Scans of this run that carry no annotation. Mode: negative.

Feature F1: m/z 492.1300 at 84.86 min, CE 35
major (over 20%): [454.2627,456.2939]
moderate (5 to 20%): [455.3949]
minor (up to 5%): [431.4521,474.2467]

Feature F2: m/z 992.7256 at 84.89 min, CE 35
major (over 20%): [416.4729,789.5566,908.0980,935.1554,946.2755]
moderate (5 to 20%): [299.2397,562.3505,663.8744,948.5806,955.3328,974.5408]

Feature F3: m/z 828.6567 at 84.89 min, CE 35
major (over 20%): [782.4969]
moderate (5 to 20%): [281.2374,415.2488,497.9406,530.1201,575.0043,740.4217,756.3188,792.2897,810.5193]
minor (up to 5%): [327.2493,526.3656,626.0590,705.4771,750.8214,760.5915,784.1039,790.4791]

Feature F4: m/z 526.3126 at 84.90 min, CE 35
major (over 20%): [329.3024,466.3361]
moderate (5 to 20%): [285.2894]

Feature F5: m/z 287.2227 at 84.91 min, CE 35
major (over 20%): [183.1238,269.2237]
moderate (5 to 20%): [130.9491,197.2219,199.1381,225.1641,241.2960,243.1776,244.1148,245.2411,249.1030,260.0571]
minor (up to 5%): [188.2180,209.2296,251.1013,257.0048,259.1366,272.8987]

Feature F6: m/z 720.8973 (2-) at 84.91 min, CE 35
major (over 20%): [290.1674,581.3211,860.5078,1151.6675,1152.6929]
moderate (5 to 20%): [290.9977,493.4025,582.4157,626.3585,667.4399,684.5458,690.4641,691.2353,698.2814,702.5319,712.0015,861.7202]
minor (up to 5%): [880.4206]

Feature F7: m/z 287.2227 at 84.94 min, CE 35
major (over 20%): [183.1109,243.2928,269.2174]
moderate (5 to 20%): [215.2053,225.2100,244.2611,258.8436,272.2086]
minor (up to 5%): [84.9634,101.9214,171.9686,199.1131,226.9934,252.1849,271.1392]

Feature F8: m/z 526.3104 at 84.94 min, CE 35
major (over 20%): [329.2689,466.3008]
moderate (5 to 20%): [285.2277]

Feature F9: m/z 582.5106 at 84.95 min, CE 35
major (over 20%): [536.5222]
minor (up to 5%): [546.2844]

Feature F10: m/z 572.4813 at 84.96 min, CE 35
major (over 20%): [226.1882,402.1825,403.8980,504.3211,525.9217,528.3283,534.4410,536.3276,555.5043]
moderate (5 to 20%): [315.7242,334.3786,398.1501,410.2680,466.8153,497.8090,512.6888,516.2583,554.2715]

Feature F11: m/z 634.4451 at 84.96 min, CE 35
major (over 20%): [199.2213,227.2599,255.2289]
moderate (5 to 20%): [406.4625,424.4722,452.3749,573.4565,588.1063,598.0379,606.6903]
minor (up to 5%): [396.4146,445.3364,480.2576,481.2028,530.5191,557.3924,558.4823,586.9161]

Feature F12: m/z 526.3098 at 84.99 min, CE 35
major (over 20%): [329.3133,466.3775]
moderate (5 to 20%): [285.3156]
minor (up to 5%): [490.0471]

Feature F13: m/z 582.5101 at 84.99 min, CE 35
major (over 20%): [536.4662]
minor (up to 5%): [545.9637]

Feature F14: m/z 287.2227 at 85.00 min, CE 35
major (over 20%): [183.1595,269.1854]
moderate (5 to 20%): [85.0022,243.1851,250.8772,267.8936,270.1133,271.2399]
minor (up to 5%): [219.1200,224.9599,248.8378,258.8206,259.9677,272.0998]

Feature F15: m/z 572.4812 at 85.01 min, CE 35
major (over 20%): [230.7578,522.4053,526.1495,534.2155,536.1531]
moderate (5 to 20%): [229.1203,327.3397,352.0394,370.9215,373.3737,419.2413,455.3826,475.9630,477.9177,511.2262,513.5196,514.4144,570.5466]

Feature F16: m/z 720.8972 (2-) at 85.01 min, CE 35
major (over 20%): [290.1969,581.1968,860.5956,1151.6339]
moderate (5 to 20%): [291.1715,493.1765,536.6627,680.3091,683.8447,690.9756,698.6357,711.8333,861.5725,1152.7620]
minor (up to 5%): [526.1210,563.3292,691.6955,712.8277]

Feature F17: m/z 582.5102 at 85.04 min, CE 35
major (over 20%): [536.5276]
moderate (5 to 20%): [546.1875]
minor (up to 5%): [537.2169]

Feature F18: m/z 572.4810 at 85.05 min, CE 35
major (over 20%): [182.0471,313.2950,375.2451,467.4110,497.3383,526.2190,534.3206,536.1466,554.1565]
moderate (5 to 20%): [244.9461,486.2659,498.3665,526.8920,528.4241,529.5165,543.4594,555.8309,557.4578]

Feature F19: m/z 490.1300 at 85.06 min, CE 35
major (over 20%): [454.1508]
minor (up to 5%): [422.3393,452.3294]

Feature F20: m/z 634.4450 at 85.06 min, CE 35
major (over 20%): [227.2500]
moderate (5 to 20%): [209.2160,406.3676,427.1265,452.3367,627.2425]
minor (up to 5%): [332.2720,376.2732,424.4163,482.7892,505.7000,535.9478,540.8019,556.3088,579.5715,587.7459,598.1498,602.8478]

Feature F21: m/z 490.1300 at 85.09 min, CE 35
major (over 20%): [454.2220]

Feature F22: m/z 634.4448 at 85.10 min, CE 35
major (over 20%): [199.1993,227.2314,255.2911]
moderate (5 to 20%): [378.2172,424.2898,452.4505]
minor (up to 5%): [283.2884,531.7341,554.3446,575.2900,577.3533,588.1522,616.2685]

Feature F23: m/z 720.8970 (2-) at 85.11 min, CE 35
major (over 20%): [290.1132,581.3276,860.5872,1151.6240]
moderate (5 to 20%): [563.4456,582.1968,633.7728,660.3063,674.8198,680.2264,861.5175,905.9778,1152.7931]
minor (up to 5%): [291.2194,536.6080,567.4883,661.6592,699.6183]

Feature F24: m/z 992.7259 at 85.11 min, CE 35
major (over 20%): [303.3316,370.0184,495.3949,567.2269,582.0700,590.4524,643.3502,695.8215,721.2612,750.9956,860.6975,916.1991,925.5756,933.9479,947.0814,947.7407,971.6165,975.1816]

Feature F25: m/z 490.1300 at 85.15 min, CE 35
major (over 20%): [454.1839]
minor (up to 5%): [455.2901]

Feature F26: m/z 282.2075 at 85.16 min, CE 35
major (over 20%): [238.1034,243.8813,245.9214,263.7794]
moderate (5 to 20%): [129.9045,155.1450,209.9722,211.1414,238.9746,241.1491,265.0184,266.2259,267.1035]
minor (up to 5%): [86.9109,127.9633,182.8820,199.8125,254.1255]

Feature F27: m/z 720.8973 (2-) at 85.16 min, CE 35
major (over 20%): [290.0783,581.2643,691.3661,860.6235,861.7261,1151.7108,1152.6575]
moderate (5 to 20%): [291.2238,493.3619,519.5126,582.3228,660.5259,675.0126,686.3263,699.4345,712.2499,862.6691,1153.4147]

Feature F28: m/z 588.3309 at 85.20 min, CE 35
major (over 20%): [528.3242]

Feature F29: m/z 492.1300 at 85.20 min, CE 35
major (over 20%): [454.1875,456.3136]
moderate (5 to 20%): [455.2527]

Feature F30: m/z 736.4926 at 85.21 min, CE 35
major (over 20%): [227.1742,277.3162,329.3829,424.3488]
moderate (5 to 20%): [302.9262,452.5274,474.1700,476.5803,579.5518,676.5432,700.2319]
minor (up to 5%): [406.2493,582.7775,622.3737,638.5814,690.4881,718.2919,719.0926]

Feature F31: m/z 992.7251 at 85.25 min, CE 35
major (over 20%): [321.3882,397.2916,471.3423,548.2145,705.2227,839.8912,876.5494,915.8071,924.5087,931.9473,946.1986,946.8815,956.8229,972.1439,974.3999]
moderate (5 to 20%): [710.4993,780.3293,859.8545]

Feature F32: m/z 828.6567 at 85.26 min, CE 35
major (over 20%): [782.6179]
moderate (5 to 20%): [790.7480,810.2438]
minor (up to 5%): [345.2321,455.3549,528.6183,740.9677,760.5327,771.2130,792.0417,823.7499]

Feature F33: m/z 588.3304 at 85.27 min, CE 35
major (over 20%): [528.3531]
minor (up to 5%): [520.2596,529.4498,542.1509]

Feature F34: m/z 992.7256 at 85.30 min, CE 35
major (over 20%): [602.6329,665.3546,911.1198,945.6754,946.5420,956.2610]
moderate (5 to 20%): [860.7889,985.9694]

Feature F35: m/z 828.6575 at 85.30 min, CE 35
major (over 20%): [782.6379]
moderate (5 to 20%): [471.2513,734.1520,790.4286,818.9615]
minor (up to 5%): [351.3036,464.4774,740.4860,760.4246,768.3286,792.1345,792.7912]

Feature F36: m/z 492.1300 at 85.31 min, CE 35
major (over 20%): [454.2092,456.3160]
moderate (5 to 20%): [455.2656]
minor (up to 5%): [431.5305]

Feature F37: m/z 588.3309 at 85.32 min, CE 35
major (over 20%): [528.3866]
minor (up to 5%): [520.2884,542.3469,551.9186]

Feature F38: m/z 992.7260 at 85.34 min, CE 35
major (over 20%): [714.6739,721.0410,895.4651,946.0594,956.8517]
moderate (5 to 20%): [404.1474,610.2199,667.8501,703.5765,832.6089,842.5444,872.8260,941.8834,946.7856,948.5831,956.0592,974.8884]

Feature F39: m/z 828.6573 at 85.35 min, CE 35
major (over 20%): [782.6304]
moderate (5 to 20%): [398.1507,510.3019,760.4106,790.7305]
minor (up to 5%): [498.4826,570.5670,662.0065,687.6002,741.3855,809.3929]

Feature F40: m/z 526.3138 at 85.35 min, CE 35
major (over 20%): [466.3025]
moderate (5 to 20%): [452.4350]
minor (up to 5%): [438.3857,488.0913,490.1998]

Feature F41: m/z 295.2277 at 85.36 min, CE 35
major (over 20%): [237.1800,277.2596]
minor (up to 5%): [209.1539,223.1671,233.2875,265.2733]

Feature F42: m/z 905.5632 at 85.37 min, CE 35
major (over 20%): [312.1391,452.4839,528.4818,580.5733,581.6061,724.2144,724.8884,725.7819,742.7981,744.1378,790.2316,817.3461,867.4785,886.3199]
moderate (5 to 20%): [569.8498,604.5129,752.0117,762.6733]

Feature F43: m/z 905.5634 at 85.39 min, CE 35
major (over 20%): [325.7204,452.4003,571.2130,580.6127,581.3467,599.6175,646.7833,647.3938,724.5772,742.6046,743.6724,746.3896,799.1124,869.3073,883.2893,886.2504]
moderate (5 to 20%): [593.1898,831.3162]

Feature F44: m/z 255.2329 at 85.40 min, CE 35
major (over 20%): [211.2125,237.2069]
moderate (5 to 20%): [216.9418,218.8904]
minor (up to 5%): [127.0439,213.0668,219.9523,225.1596,227.0087,239.2727]

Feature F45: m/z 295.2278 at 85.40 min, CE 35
major (over 20%): [237.1713,277.2662]
minor (up to 5%): [221.1461,223.1953,251.3166]

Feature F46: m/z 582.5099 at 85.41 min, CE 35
major (over 20%): [536.5367]
minor (up to 5%): [546.2115]

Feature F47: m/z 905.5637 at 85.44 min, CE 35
major (over 20%): [452.4197,580.5461,724.6107,742.7320]
moderate (5 to 20%): [255.1467,350.7413,363.3840,434.3185,544.1751,581.7095,629.8820,634.8624,773.3368,843.7892,844.4812,845.2141,855.4396,886.2151]

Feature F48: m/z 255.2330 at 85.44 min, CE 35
major (over 20%): [211.1823,237.2033]
moderate (5 to 20%): [96.9713,183.1352,213.2175,218.8937,238.2280]
minor (up to 5%): [92.9838,171.1362,192.7863,197.1089,224.8443,235.2382]

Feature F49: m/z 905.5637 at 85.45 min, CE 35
major (over 20%): [452.2446,819.6613,860.2608,886.2214,895.1660]
moderate (5 to 20%): [255.2917,452.9141,520.4219,564.2310,581.4120,582.4849,647.7894,742.5698,743.4673,744.5278,776.9114,845.2648,862.3553]

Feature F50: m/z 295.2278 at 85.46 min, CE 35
major (over 20%): [237.2498,277.2531]
moderate (5 to 20%): [223.1007]
minor (up to 5%): [185.1192,209.2512]

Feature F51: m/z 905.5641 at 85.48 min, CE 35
major (over 20%): [256.2142,309.2856,316.1046,452.5396,453.5312,573.1172,581.7487,588.4262,725.7638,743.6707,774.4753,845.6339]
moderate (5 to 20%): [568.0335,650.0495,856.6387,860.3912,868.6862,888.7360]

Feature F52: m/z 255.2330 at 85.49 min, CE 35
major (over 20%): [211.1973,237.2912]
moderate (5 to 20%): [168.8511,171.1917,183.2165,193.1461,227.0423]
minor (up to 5%): [95.0782,111.1003,156.8981,197.2518,216.9226,220.0002,238.1048,238.9882,241.0561]

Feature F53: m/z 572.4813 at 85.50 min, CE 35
major (over 20%): [287.9115,526.3438,528.4566,534.1687,536.3325]
moderate (5 to 20%): [180.9790,296.9737,341.3531,449.2792,470.5479,497.4042,504.6165,506.1812,554.5491]
minor (up to 5%): [200.9738,255.2582,342.3138,542.2908]

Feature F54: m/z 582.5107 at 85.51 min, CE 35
major (over 20%): [536.5225]
minor (up to 5%): [546.1637]

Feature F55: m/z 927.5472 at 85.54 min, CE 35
major (over 20%): [452.3365]

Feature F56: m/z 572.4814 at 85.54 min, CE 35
major (over 20%): [526.3077,528.2066,534.2977,536.2697]
moderate (5 to 20%): [208.9195,288.0343,294.1195,316.1536,334.2242,442.5042,443.3746,452.5160,453.4531,456.4936,496.9602,511.2621,529.3519,539.5158]

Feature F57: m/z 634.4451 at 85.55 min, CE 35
major (over 20%): [199.2359,227.1862,255.2505,452.2752]
moderate (5 to 20%): [364.1563,424.1998,598.0851,616.3231]
minor (up to 5%): [241.8215,258.2369,332.1593,406.2941,475.3303,560.8376,565.9288,567.2899,595.9979,617.4631]

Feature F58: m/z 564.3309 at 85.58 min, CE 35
major (over 20%): [504.3996]
moderate (5 to 20%): [452.3260]
minor (up to 5%): [279.1914]

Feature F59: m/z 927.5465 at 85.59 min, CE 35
major (over 20%): [452.3843]
minor (up to 5%): [599.4411,866.4722]

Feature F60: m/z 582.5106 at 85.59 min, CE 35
major (over 20%): [536.4501]
minor (up to 5%): [546.1517]

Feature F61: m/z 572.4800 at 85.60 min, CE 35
major (over 20%): [526.3405,528.1791,534.1234,536.2053]
moderate (5 to 20%): [183.9237,410.2988,467.6739,479.5625,481.2994,492.5106,497.2473,510.4531,525.4745,528.8124,554.4578,555.4565]
minor (up to 5%): [382.1387,399.2647]

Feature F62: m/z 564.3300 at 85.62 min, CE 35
major (over 20%): [504.3240]
moderate (5 to 20%): [452.3284]

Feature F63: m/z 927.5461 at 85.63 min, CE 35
major (over 20%): [452.3560]

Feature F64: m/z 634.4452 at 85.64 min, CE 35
major (over 20%): [199.1890,227.2560,255.1599,424.2883,452.5029]
moderate (5 to 20%): [526.5743,598.8017,616.3469]
minor (up to 5%): [396.3807,434.3538,580.5583]

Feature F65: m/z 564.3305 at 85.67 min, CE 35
major (over 20%): [504.4177]
minor (up to 5%): [279.3112,452.4199]

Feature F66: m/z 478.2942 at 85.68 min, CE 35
major (over 20%): [281.2943]
minor (up to 5%): [214.0762,253.2912]

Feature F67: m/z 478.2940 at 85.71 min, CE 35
major (over 20%): [281.3008]

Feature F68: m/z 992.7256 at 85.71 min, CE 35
major (over 20%): [877.8567,945.3508,946.3838]
moderate (5 to 20%): [515.6198,561.0009,649.3497,808.6464,942.5001,958.1963]

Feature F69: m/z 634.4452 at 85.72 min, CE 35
major (over 20%): [199.0949,227.2448,255.2995,452.2857]
moderate (5 to 20%): [424.2996,598.2034]
minor (up to 5%): [256.1276,363.4009,391.3887,484.5153,495.3727,544.3663,588.2327,596.3690,616.3192,617.5314]

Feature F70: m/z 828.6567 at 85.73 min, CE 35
major (over 20%): [782.6146]
moderate (5 to 20%): [426.0734,510.4837,773.0362,784.1940,792.1849]
minor (up to 5%): [382.0610,506.2657,664.4696,672.3310,701.4218,702.3710,724.4676,741.2999,790.3467,810.4777]

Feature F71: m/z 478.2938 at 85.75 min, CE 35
major (over 20%): [281.2962]
minor (up to 5%): [253.3105]

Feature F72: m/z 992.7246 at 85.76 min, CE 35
major (over 20%): [309.3781,452.1493,510.2890,636.2260,689.6667,903.8547,929.4021,946.5228,956.6851]
moderate (5 to 20%): [422.4427]

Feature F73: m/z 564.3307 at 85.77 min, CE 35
major (over 20%): [504.3226,505.3106]
minor (up to 5%): [452.3613]

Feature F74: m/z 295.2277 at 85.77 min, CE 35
major (over 20%): [185.0936,277.2888,278.2906]
moderate (5 to 20%): [171.1269,186.1733,223.1776]
minor (up to 5%): [183.0482,224.0712,237.1580]

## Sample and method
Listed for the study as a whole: food metagenome, blank sample
Acquired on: LTQ-FT (Thermo Fisher Scientific)
Run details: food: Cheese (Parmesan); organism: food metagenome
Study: Untargeted metabolome analysis of foods using LC-MS (1)
